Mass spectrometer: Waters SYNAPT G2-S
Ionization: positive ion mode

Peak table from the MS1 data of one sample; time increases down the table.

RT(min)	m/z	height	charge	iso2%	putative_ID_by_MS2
3.68	401.140	4.7e3	-	-
3.68	249.111	3.7e3	-	-
3.76	481.130	1.4e4	-	-
3.76	383.130	1.1e4	-	-
3.76	473.198	7.6e3	-	-
3.76	130.065	7.3e3	-	-
3.76	703.091	4.9e3	-	-
3.76	165.055	3.9e3	-	-
3.82	449.140	5.6e4	-	-
3.82	233.117	9.7e3	-	-
3.82	827.382	5.7e3	-	-
3.82	137.060	4.5e3	-	-
3.82	681.691	4.2e3	-	-
3.82	313.162	3.7e3	-	-
3.82	497.126	3.0e3	-	-
3.82	189.091	2.9e3	-	-
3.90	421.146	1.3e4	-	-
3.90	425.142	4.5e3	-	-
4.02	311.146	9.6e3	-	-
4.02	399.161	4.6e3	-	-
4.02	423.125	2.9e3	-	-
4.10	274.201	2.5e4	-	-
4.10	265.104	1.2e4	1	-
4.10	333.130	8.3e3	-	-
4.10	364.060	6.2e3	-	-
4.16	330.100	1.9e6	1	29	C17H17ClN3O2+
4.16	209.047	1.7e5	-	-
4.16	328.211	2.6e4	-	-
4.16	313.073	1.7e4	-	-
4.16	397.145	5.1e3	-	-
4.16	235.094	5.1e3	-	-
4.16	139.007	4.6e3	-	-
4.16	161.060	4.5e3	-	-
4.16	431.131	4.0e3	-	-
4.24	413.140	4.8e3	-	-
4.24	409.145	3.6e3	-	-
4.24	237.109	2.8e3	-	-
4.30	369.151	4.1e5	1	2
4.30	311.148	1.9e4	-	-
4.30	391.133	1.2e4	-	-
